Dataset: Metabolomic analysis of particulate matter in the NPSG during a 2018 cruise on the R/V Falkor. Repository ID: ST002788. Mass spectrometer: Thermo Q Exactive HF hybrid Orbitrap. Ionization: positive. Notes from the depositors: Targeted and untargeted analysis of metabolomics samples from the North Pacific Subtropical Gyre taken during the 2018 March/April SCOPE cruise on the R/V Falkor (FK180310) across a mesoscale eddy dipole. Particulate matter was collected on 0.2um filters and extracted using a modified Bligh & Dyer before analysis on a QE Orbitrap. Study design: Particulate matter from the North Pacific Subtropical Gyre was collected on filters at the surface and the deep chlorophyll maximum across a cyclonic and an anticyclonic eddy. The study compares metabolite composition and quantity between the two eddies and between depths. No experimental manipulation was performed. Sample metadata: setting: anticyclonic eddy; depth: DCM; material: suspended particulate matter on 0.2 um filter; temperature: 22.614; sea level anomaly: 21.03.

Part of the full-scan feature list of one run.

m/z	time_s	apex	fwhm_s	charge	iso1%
139.075	328	5.2e5	483	-	-
137.096	328	4.8e5	470	-	-
153.091	328	3.9e5	452	-	-
171.102	328	3.6e5	443	-	-
141.091	328	3.5e5	474	-	-
180.008	328	6.8e5	18	-	-
290.160	328	3.2e5	467	-	-
90.092	330	8.2e5	15	-	-
109.065	330	4.9e5	487	-	-
211.133	330	3.6e5	452	-	-
123.081	331	2.5e6	484	-	-
204.123	331	4.0e5	34	-	-
113.060	331	3.6e5	452	-	-
83.061	332	1.9e6	552	-	-
122.097	335	4.9e6	547	1	9
92.037	336	1.1e6	534	-	-
133.099	338	3.5e5	22	-	-
123.097	339	5.4e5	20	-	-
334.186	339	4.7e5	433	-	-
118.086	340	9.3e7	20	1	6
124.100	340	2.2e7	20	-	-
119.084	340	3.6e5	19	-	-
157.097	344	3.5e5	25	-	-
227.128	350	4.8e5	448	-	-
153.077	350	8.4e5	23	-	-
160.097	369	8.6e5	21	1	9
169.086	373	9.7e5	445	-	-
138.055	374	4.9e6	22	1	8
97.065	374	1.2e6	489	1	7
312.041	374	1.0e6	309	-	-
175.108	386	4.5e5	27	-	-
185.092	393	4.1e5	20	-	-
170.118	394	4.8e5	31	-	-
153.054	396	3.6e5	27	-	-
152.057	399	1.6e7	17	1	6
155.054	399	7.4e6	17	1	4
162.113	399	2.1e6	18	1	8
174.039	399	1.5e6	18	1	5
177.036	399	6.3e5	19	-	-
146.118	404	3.2e5	18	-	-
168.066	404	5.4e5	299	-	-
236.149	405	4.1e5	20	-	-
148.097	407	1.5e6	18	-	-
121.032	411	2.2e6	15	1	5
165.058	411	5.0e5	15	-	-
180.102	411	4.5e5	17	-	-
173.092	411	3.5e5	15	-	-
147.048	412	3.6e5	15	-	-
62.061	413	3.4e6	405	1	3
160.097	414	1.8e6	18	1	7
126.137	421	6.6e5	18	-	-
122.081	424	1.5e6	13	1	4
104.071	425	8.2e5	299	-	-
181.031	425	4.3e5	56	-	-
155.082	433	5.9e6	15	1	8
116.071	446	1.5e6	17	1	6
186.954	446	4.7e5	35	-	-
123.115	447	3.0e6	16	1	6
227.980	447	1.3e6	34	1	11
122.108	447	7.2e5	16	-	-
225.983	448	1.1e6	35	1	12
166.046	448	3.7e5	119	-	-
184.956	450	4.2e5	36	-	-
164.067	459	5.0e6	133	1	3
144.102	459	1.4e6	17	1	8
123.041	460	1.0e7	128	1	4
141.051	460	1.7e6	120	1	12
100.025	461	3.9e5	95	-	-
165.068	463	5.3e5	131	-	-
139.018	463	5.2e5	78	-	-
97.992	463	3.4e5	88	-	-
106.087	463	3.1e5	20	-	-
124.041	464	1.3e6	126	-	-
82.014	464	5.8e5	104	-	-
143.082	470	9.2e5	33	-	-
250.988	470	9.8e6	353	1	2
265.004	470	8.0e5	392	-	-
268.014	470	7.2e5	294	-	-
132.102	471	1.1e7	18	1	6
160.097	478	5.2e5	31	1	9
135.047	488	3.2e7	19	1	6
162.113	491	1.6e6	22	-	-
146.118	491	9.1e5	24	1	10
759.014	493	3.1e5	45	-	-
757.017	494	3.9e5	38	-	-
129.066	496	1.6e6	16	1	6
236.149	515	6.5e5	14	1	7
212.095	520	2.6e6	106	1	8
101.108	522	3.1e5	10	-	-
148.106	530	2.4e6	18	1	12
165.133	530	5.2e5	19	-	-
94.546	530	3.1e5	14	-	-
176.128	537	4.5e5	17	1	10
74.097	540	1.6e7	7	1	5
116.119	545	3.6e5	9	-	-
342.044	546	1.1e6	60	-	-
339.048	546	3.7e5	45	-	-
340.047	548	2.6e6	60	-	-
283.050	548	6.0e5	56	-	-
252.144	549	7.2e5	9	1	9
269.125	549	4.4e5	7	-	-
186.160	550	3.5e5	7	-	-
104.107	551	1.1e7	6	1	6
338.050	551	3.3e6	61	-	-
336.053	551	1.6e6	60	-	-
707.076	551	1.2e6	56	1	10
551.062	551	9.0e5	43	-	-
721.055	551	7.1e5	57	1	8
550.063	551	6.1e5	36	-	-
395.048	551	4.7e5	52	-	-
181.038	551	4.4e5	56	-	-
389.056	551	3.7e5	56	-	-
419.552	551	3.3e5	34	-	-
713.067	552	1.2e7	52	1	14
711.070	552	1.0e7	52	1	16
717.061	552	5.4e6	52	1	8
709.073	552	5.0e6	56	1	15
446.054	552	2.0e6	51	-	-
444.057	552	1.7e6	51	1	19
552.060	552	1.4e6	43	-	-
553.059	552	1.3e6	42	-	-
499.057	552	1.3e6	44	-	-
448.051	552	1.2e6	52	-	-
554.057	552	1.2e6	37	-	-
716.062	552	1.1e6	37	-	-
497.060	552	9.8e5	43	-	-
501.054	552	8.9e5	44	-	-
285.047	552	8.6e5	56	-	-
391.053	552	8.3e5	56	-	-
393.050	552	7.8e5	57	-	-
442.060	552	6.0e5	52	-	-
287.044	552	5.4e5	59	-	-
101.108	552	5.0e5	4	-	-
450.048	552	4.9e5	51	-	-
607.060	552	4.8e5	35	-	-
605.063	552	4.7e5	37	-	-
874.074	552	4.0e5	33	1	74
660.064	552	3.8e5	44	-	-
495.063	552	3.3e5	45	-	-
872.076	552	3.2e5	30	-	-
418.553	552	3.1e5	40	-	-
177.044	553	1.4e6	56	-	-
179.041	553	1.4e6	58	-	-
503.051	553	4.5e5	44	-	-
658.067	553	3.5e5	50	-	-
127.087	554	4.7e5	4	-	-
115.087	554	1.2e6	4	-	-
103.087	554	9.6e5	4	-	-
556.054	554	4.6e5	38	-	-
873.075	554	4.1e5	28	-	-
130.098	554	3.8e5	6	-	-
73.077	554	3.5e5	5	-	-
164.128	554	3.1e5	5	-	-
94.046	555	4.9e6	315	1	1
194.010	555	3.6e6	62	1	11
198.004	555	7.5e5	61	-	-
95.044	555	7.2e5	105	-	-
555.056	555	7.0e5	37	-	-
156.984	555	6.5e5	42	1	5
198.011	555	6.2e5	31	-	-
94.546	555	5.5e5	47	-	-
606.062	555	3.3e5	38	-	-
114.559	555	3.2e5	153	-	-
152.983	556	2.1e6	63	1	12
60.064	556	1.1e6	6	-	-
170.994	556	9.4e5	39	1	12
117.114	556	6.0e5	4	-	-
153.090	556	4.6e5	4	-	-
60.058	556	3.6e5	6	-	-
179.074	568	5.2e5	18	1	9
164.960	570	3.7e5	59	-	-
166.957	572	4.0e5	59	1	12
289.929	576	7.7e5	19	1	25
287.932	576	5.0e5	18	1	29
258.110	576	3.8e5	15	-	-
156.978	576	3.8e5	58	-	-
176.092	577	5.8e5	13	1	10
159.017	579	1.1e6	26	1	12
182.033	580	6.2e6	26	1	9
141.006	580	3.2e6	23	1	3
74.097	580	1.6e6	311	1	5
142.007	580	3.8e5	24	-	-
198.997	581	6.3e5	10	1	24
93.074	581	4.3e5	12	-	-
157.074	582	6.9e5	17	1	7
193.053	582	6.7e5	14	1	7
240.023	582	3.8e5	22	1	13
140.004	584	4.6e5	191	-	-
269.011	584	3.2e5	192	-	-
123.041	585	3.2e7	196	-	-
125.038	585	4.6e6	196	-	-
181.031	585	3.3e6	192	-	-
166.065	585	2.2e6	196	-	-
225.021	585	6.4e5	192	-	-
239.021	585	6.1e5	189	-	-
313.000	585	5.4e5	192	1	30
309.041	585	5.0e5	34	-	-
158.015	585	3.5e5	191	-	-
165.067	586	1.7e6	196	-	-
183.029	586	9.7e5	191	-	-
367.094	586	6.2e5	19	-	-
111.092	586	5.7e5	288	-	-
199.042	586	5.4e5	192	-	-
165.071	586	4.2e5	195	-	-
62.061	587	5.0e6	57	1	3
113.108	588	1.0e6	613	-	-
209.048	590	3.7e5	16	-	-
139.123	590	3.3e5	207	-	-
124.041	595	4.1e6	196	-	-
130.050	596	5.3e5	15	-	-
94.546	596	3.9e5	182	-	-
147.076	597	9.0e5	13	1	5
152.071	597	5.7e5	350	-	-
171.113	598	4.2e5	206	1	9
372.190	602	6.7e5	14	-	-
312.041	607	7.2e5	54	-	-
104.071	613	6.5e5	96	1	6
166.046	629	8.5e5	194	-	-
82.014	639	2.1e6	195	-	-
115.076	639	3.3e5	516	-	-
83.015	639	3.2e5	194	-	-
168.066	639	3.1e5	359	-	-
353.056	640	5.1e5	31	-	-
269.035	640	4.4e5	194	-	-
100.076	643	4.8e5	624	-	-
148.060	650	1.9e6	13	1	6
130.050	650	4.3e5	13	-	-
84.045	650	3.3e5	14	-	-
164.067	653	1.5e7	196	-	-
372.190	656	5.5e5	12	-	-
142.052	663	6.5e5	196	-	-
111.081	666	6.1e5	550	-	-
84.012	666	3.8e5	195	-	-
141.051	667	5.2e6	198	-	-
138.091	668	2.6e6	431	-	-
97.065	669	7.5e5	558	-	-
198.040	670	3.4e5	76	-	-
122.007	681	4.8e5	191	-	-
88.076	681	4.5e5	199	-	-
296.046	682	3.3e6	193	-	-
139.075	685	3.4e5	514	-	-
124.044	690	1.3e6	196	-	-
183.102	690	3.9e5	473	-	-
109.102	690	3.5e5	566	-	-
137.096	690	3.2e5	472	-	-
123.081	691	1.6e6	512	-	-
95.086	691	5.0e5	532	-	-
109.065	691	3.6e5	512	-	-
121.101	691	3.6e5	436	-	-
143.049	696	7.9e5	196	1	5
151.035	711	3.7e5	197	-	-
312.041	714	7.2e5	89	-	-
62.061	721	4.1e6	92	-	-
155.982	747	3.2e5	192	-	-
197.009	751	4.1e5	193	-	-
100.025	766	1.6e6	195	-	-
224.979	773	3.3e5	7	-	-
250.988	775	1.9e7	74	1	2
144.982	775	2.4e6	615	-	-
268.014	775	1.3e6	77	-	-
338.342	775	8.4e5	257	-	-
223.977	775	4.2e5	74	-	-
94.546	776	3.8e5	14	-	-
292.014	776	3.6e5	63	-	-
227.128	777	4.1e5	281	-	-
221.008	781	2.4e6	60	-	-
282.279	782	3.7e5	331	-	-
392.959	783	9.1e5	34	-	-
581.920	783	6.5e5	29	-	-
469.918	783	3.6e5	29	-	-
422.898	783	3.1e5	50	-	-
368.943	783	1.2e6	30	1	15
202.997	785	7.7e6	64	-	-
212.095	785	2.1e6	70	1	7
265.004	785	1.6e6	61	1	4
204.995	785	1.2e6	64	-	-
292.942	785	1.1e6	43	-	-
218.975	785	8.4e5	63	-	-
355.934	785	7.3e5	9	-	-
252.965	785	5.5e5	38	1	16
82.538	785	4.4e5	59	-	-
223.005	785	4.2e5	58	-	-
596.897	785	3.8e5	30	-	-
133.028	786	1.9e7	30	-	-
465.926	786	1.1e7	30	1	17
248.022	786	9.3e6	26	-	-
244.024	786	8.4e6	62	1	13
276.965	786	5.6e6	45	1	14
391.958	786	5.5e6	34	-	-
363.016	786	4.0e6	24	-	-
350.932	786	3.9e6	38	1	14
580.920	786	3.4e6	29	-	-
695.914	786	3.2e6	26	1	20
593.004	786	3.1e6	24	1	11
478.010	786	3.1e6	24	-	-
230.995	786	2.2e6	28	-	-
707.998	786	2.2e6	19	1	21
393.955	786	1.5e6	34	-	-
582.917	786	1.4e6	29	1	13
494.869	786	1.3e6	34	1	29
810.908	786	1.1e6	26	1	24
822.991	786	1.1e6	21	1	25
294.975	786	1.0e6	39	1	14
366.910	786	9.4e5	34	-	-
135.024	786	8.8e5	30	-	-
250.018	786	8.2e5	28	-	-
420.901	786	7.8e5	46	1	33
367.959	786	7.6e5	33	1	18
481.904	786	7.3e5	30	-	-
448.899	786	6.7e5	30	-	-
94.546	786	5.8e5	26	-	-
480.005	786	5.5e5	24	-	-
365.011	786	5.0e5	24	-	-
333.969	786	4.4e5	39	-	-
650.501	786	3.1e5	15	1	62
711.892	786	3.1e5	26	-	-
317.991	787	2.3e6	40	1	17
293.991	787	5.3e5	34	1	17
146.980	798	1.1e6	612	-	-
260.001	798	8.9e5	61	-	-
470.882	798	5.7e5	11	-	-
252.977	798	4.7e5	34	-	-
396.914	798	3.8e5	44	-	-
203.998	801	8.7e5	64	-	-
222.008	803	3.1e5	58	-	-
353.936	806	1.4e6	40	-	-
94.547	807	3.9e5	35	-	-
94.546	813	3.8e5	15	-	-
137.983	814	9.4e5	42	-	-
142.939	814	3.5e5	5	-	-
169.086	824	7.6e5	512	-	-
94.546	825	3.4e5	28	-	-
284.004	828	3.2e5	69	1	24
269.035	835	3.2e5	234	-	-
312.041	839	4.2e5	230	-	-
94.547	842	3.0e5	28	-	-
94.546	863	3.1e5	27	-	-
94.546	878	3.0e5	36	-	-
296.046	894	2.3e6	241	-	-
118.087	910	1.8e6	610	-	-
224.979	910	1.1e6	4	-	-
118.065	910	5.5e5	606	-	-
276.965	910	3.5e5	4	-	-
61.040	923	8.1e5	375	-	-
94.546	939	3.0e5	53	-	-
124.087	951	3.7e5	422	-	-
97.077	951	3.1e5	5	-	-
181.031	961	1.9e6	319	-	-
182.032	961	5.2e5	323	-	-
82.014	987	1.9e6	349	-	-
313.000	997	3.5e5	315	-	-
140.004	998	3.1e5	312	-	-
84.012	1009	3.5e5	340	-	-
166.046	1030	8.3e5	353	1	16
151.035	1035	5.5e5	335	-	-
183.029	1035	5.4e5	318	-	-
199.042	1035	4.1e5	317	-	-
155.982	1039	5.0e5	285	-	-
114.092	1041	4.6e5	654	-	-
225.021	1048	4.2e5	317	-	-
239.022	1048	3.1e5	262	-	-
139.018	1057	2.8e6	332	-	-
197.009	1057	5.9e5	266	-	-
142.052	1058	6.5e5	351	-	-
158.015	1070	3.6e5	312	-	-
100.025	1119	2.2e6	331	-	-
97.992	1124	2.7e6	328	-	-
102.022	1136	3.5e5	338	-	-
72.081	1159	5.2e5	369	-	-
137.984	1159	4.8e5	24	-	-
94.546	1159	3.2e5	118	-	-
122.007	1160	3.6e6	25	1	12
96.958	1161	6.2e5	11	-	-
120.973	1164	3.8e6	37	1	13
163.033	1164	4.4e5	33	-	-
284.927	1164	3.7e5	24	-	-
244.935	1164	3.1e5	21	-	-
122.097	1167	1.2e6	37	-	-
136.950	1167	4.4e5	52	-	-
161.999	1167	3.8e5	27	-	-
186.944	1168	7.6e6	58	1	13
87.092	1168	6.7e5	421	-	-
162.929	1168	1.0e6	39	-	-
72.081	1168	5.2e5	31	-	-
252.917	1171	5.0e5	62	-	-
203.956	1171	3.3e5	37	-	-
202.922	1175	1.7e6	45	-	-
268.893	1175	1.2e6	52	-	-
399.874	1175	3.3e5	68	-	-
424.852	1175	5.7e5	35	-	-
292.908	1176	5.5e6	70	1	15
400.870	1176	3.5e5	39	-	-
226.937	1177	5.4e6	60	1	14
358.880	1177	4.0e6	68	1	14
398.873	1177	2.0e6	82	-	-
214.090	1177	1.6e6	358	-	-
530.815	1177	1.1e6	36	-	-
332.901	1177	8.6e5	52	-	-
374.857	1177	7.2e5	53	-	-
272.970	1177	5.4e5	61	-	-
